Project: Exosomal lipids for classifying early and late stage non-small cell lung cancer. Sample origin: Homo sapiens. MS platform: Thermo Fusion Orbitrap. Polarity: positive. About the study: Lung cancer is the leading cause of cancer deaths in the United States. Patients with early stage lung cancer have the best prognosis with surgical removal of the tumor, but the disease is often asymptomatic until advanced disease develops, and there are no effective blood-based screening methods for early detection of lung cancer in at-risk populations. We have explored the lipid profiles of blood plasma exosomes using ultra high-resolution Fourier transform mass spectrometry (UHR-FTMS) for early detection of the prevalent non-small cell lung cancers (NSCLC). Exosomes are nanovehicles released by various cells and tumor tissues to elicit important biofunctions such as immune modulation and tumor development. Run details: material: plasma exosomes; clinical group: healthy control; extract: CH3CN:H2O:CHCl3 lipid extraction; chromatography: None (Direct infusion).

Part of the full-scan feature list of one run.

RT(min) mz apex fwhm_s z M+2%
0.86 287.222 6.1e4 38 - -
0.86 520.340 5.9e4 97 - -
0.95 965.785 5.3e4 86 - -
1.04 810.601 1.1e6 27 - -
1.13 702.863 4.2e5 65 - -
1.13 676.864 6.2e4 48 - -
1.13 472.902 5.9e4 38 - -
1.13 641.149 5.8e4 38 - -
1.22 566.889 6.2e5 70 1 -
1.22 634.876 4.7e5 65 - -
1.22 362.926 3.8e5 70 - -
1.22 905.756 1.9e5 38 - -
1.22 838.838 1.0e5 92 - -
1.22 504.858 8.2e4 48 - -
1.22 499.905 4.8e4 48 - -
1.31 810.601 1.2e6 32 - -
1.31 1006.719 5.6e4 48 - -
1.31 492.884 4.6e4 48 - -
1.40 610.540 4.3e4 27 - -
1.58 789.620 1.4e5 54 - -
1.67 636.556 5.4e4 54 - -
1.67 838.632 5.4e4 54 - -
1.67 1058.932 4.9e4 43 - -
1.76 761.588 6.6e5 92 - -
1.76 808.585 4.6e5 75 - -
1.76 905.757 2.2e5 43 - -
1.76 930.848 6.4e4 81 - -
1.76 835.758 6.4e4 92 - -
1.76 1196.824 6.2e4 86 - -
1.76 853.804 5.8e4 59 - -
1.76 432.238 5.8e4 65 - -
1.76 429.089 5.7e4 97 - -
1.76 512.504 5.7e4 70 - -
1.76 638.572 4.2e4 38 - -
1.76 1529.329 4.2e4 43 - -
1.76 280.162 3.9e4 59 - -
1.85 926.817 1.4e5 65 - -
1.85 1008.908 6.0e4 75 - -
1.85 806.508 5.6e4 81 - -
1.85 887.789 5.0e4 86 - -
1.85 278.211 4.8e4 22 - -
2.03 540.889 9.2e4 97 - -
2.03 608.877 8.6e4 92 - -
2.12 226.951 6.9e5 32 - -
2.12 488.872 1.7e5 32 - -
2.12 352.898 7.0e4 27 - -
2.12 504.858 6.3e4 27 - -
2.30 736.543 3.1e5 48 - -
2.30 924.801 3.0e5 43 - -
2.30 548.504 9.9e4 27 - -
2.30 245.267 9.4e4 75 - -
2.30 217.084 8.6e4 54 - -
2.30 1329.065 8.3e4 81 - -
2.30 256.300 7.8e4 86 - -
2.30 366.373 7.7e4 97 - -
2.30 371.228 7.7e4 27 - -
2.30 410.472 7.1e4 75 - -
2.30 242.211 6.4e4 92 - -
2.48 204.084 6.4e4 33 - -
2.67 203.085 1.5e5 18 - -
2.76 202.080 2.7e3 23 - -
2.76 190.065 9.8e2 23 - -
2.76 202.073 7.2e2 23 - -
2.76 202.086 3.6e2 23 - -
2.86 204.093 8.4e3 24 - -
2.86 200.062 1.5e3 23 - -
2.86 202.080 1.3e3 23 - -
2.86 203.080 9.0e2 23 - -
2.86 205.088 6.9e2 23 - -
2.86 201.077 4.3e2 23 - -
3.25 548.504 2.0e6 33 1 5
3.25 553.459 4.5e5 33 1 -
3.25 282.279 1.7e5 151 - -
3.25 516.302 1.7e5 81 - -
3.25 475.415 1.3e5 22 - -
3.25 476.395 9.8e4 102 - -
3.25 384.223 8.2e4 75 - -
3.25 284.295 7.6e4 210 - -
3.25 386.238 5.8e4 43 - -
3.34 855.741 1.9e5 27 - -
3.34 472.275 1.9e5 76 - -
3.34 652.500 1.3e5 70 - -
3.34 604.566 1.3e5 33 - -
3.34 520.421 1.2e5 86 - -
3.34 696.526 1.2e5 48 - -
3.34 740.552 8.5e4 65 - -
3.34 521.336 7.2e4 75 - -
3.34 430.265 6.7e4 59 - -
3.34 415.254 6.1e4 59 - -
3.34 739.650 5.8e4 129 - -
3.34 432.368 4.9e4 22 - -
3.42 647.459 2.0e6 114 1 8
3.42 851.789 6.9e5 65 - -
3.42 685.415 8.8e4 108 - -
3.42 619.743 7.3e4 27 - -
3.42 411.431 6.8e4 210 - -
3.42 648.380 6.6e4 43 - -
3.42 776.599 6.3e4 184 - -
3.42 520.340 5.5e4 43 - -
3.42 1321.162 5.5e4 48 - -
3.42 476.199 4.9e4 54 - -
3.42 931.852 4.9e4 108 - -
3.42 328.205 4.6e4 27 - -
3.51 853.726 3.7e5 184 - -
3.51 926.817 1.6e5 38 - -
3.51 815.700 1.3e5 102 - -
3.51 789.619 1.3e5 38 - -
3.51 173.449 1.2e5 49 - -
3.51 550.217 1.0e5 172 - -
3.51 723.684 9.2e4 226 - -
3.51 669.441 8.3e4 124 - -
3.51 698.255 7.3e4 76 - -
3.51 675.544 6.5e4 184 - -
3.51 807.511 5.4e4 44 - -
3.51 899.710 4.9e4 54 - -
3.60 624.236 1.2e5 92 - -
3.60 853.801 5.6e4 65 - -
3.60 366.373 5.6e4 162 - -
3.69 879.741 7.8e5 227 - -
3.69 786.657 6.3e4 48 - -
3.69 906.841 6.0e4 119 - -
3.69 1006.719 5.3e4 54 - -
3.69 965.784 4.9e4 49 - -
3.78 924.801 2.8e5 75 - -
3.78 855.741 2.4e5 59 - -
3.78 927.741 7.0e4 97 - -
3.78 893.700 6.8e4 135 - -
3.78 634.753 6.8e4 70 - -
3.78 713.422 6.4e4 81 - -
3.78 900.814 6.2e4 92 - -
3.78 792.590 5.8e4 71 - -
3.78 904.591 5.5e4 43 - -
3.78 590.392 5.4e4 65 - -
3.78 200.201 5.2e4 113 - -
3.78 271.319 5.0e4 43 - -
3.87 229.272 8.2e4 350 - -
3.87 1320.158 7.0e4 70 - -
3.87 928.832 6.9e4 97 - -
3.87 896.719 6.3e4 102 - -
3.87 887.789 4.5e4 54 - -
4.05 822.482 5.6e4 87 - -
4.14 575.717 8.0e4 135 - -
4.14 1057.928 6.4e4 70 - -
4.14 193.159 5.3e4 48 - -
4.23 872.770 2.2e6 103 - -
4.23 810.601 1.3e6 108 - -
4.23 761.588 6.8e5 103 - -
4.23 299.314 7.6e4 307 - -
4.23 1196.824 6.5e4 221 - -
4.23 853.804 5.6e4 97 - -
4.23 760.219 5.6e4 81 - -
4.23 441.298 5.4e4 108 - -
4.23 413.266 5.3e4 124 - -
4.23 897.731 4.7e4 32 - -
4.32 879.732 6.2e4 172 - -
4.32 600.394 6.1e4 129 - -
4.32 828.713 6.1e4 81 - -
4.32 752.559 6.0e4 118 - -
4.32 898.798 5.9e4 32 - -
4.32 826.698 5.7e4 162 - -
4.41 590.726 6.1e4 151 - -
4.41 767.578 6.1e4 87 - -
4.50 930.848 8.8e4 307 - -
4.50 929.836 6.9e4 135 - -
4.59 924.801 2.2e5 22 - -
4.59 315.309 6.7e4 280 - -
4.59 227.164 5.9e4 124 - -
4.68 429.089 8.0e4 237 - -
4.68 812.672 6.3e4 146 - -
4.68 573.161 4.6e4 43 - -
4.77 851.789 8.0e5 75 - -
4.77 822.755 5.9e5 286 - -
4.77 903.820 4.8e5 297 - -
4.77 926.817 1.6e5 253 - -
4.77 769.594 7.0e4 232 - -
4.77 799.669 6.3e4 167 - -
4.77 1325.266 6.3e4 237 - -
4.77 786.656 6.2e4 145 - -
4.77 485.290 5.8e4 140 - -
4.77 891.820 5.8e4 129 - -
4.77 1008.908 5.7e4 156 - -
4.77 865.805 4.8e4 43 - -
4.86 767.535 7.2e4 350 - -
4.86 828.713 6.8e4 22 - -
4.86 805.555 6.0e4 188 - -
4.95 214.180 6.2e4 124 - -
4.95 634.418 6.0e4 92 - -
5.13 789.620 1.6e5 118 - -
5.13 792.590 5.2e4 70 - -
5.13 807.511 4.9e4 75 - -
5.13 614.587 4.7e4 43 - -
5.22 810.601 1.2e6 70 - -
5.22 761.588 6.4e5 59 - -
5.22 887.789 7.2e4 226 - -
5.22 814.623 6.7e4 189 - -
5.22 816.703 6.6e4 32 - -
5.22 965.784 6.6e4 65 - -
5.31 883.772 7.0e4 312 - -
5.31 605.402 6.8e4 65 - -
5.40 853.804 6.4e4 113 - -
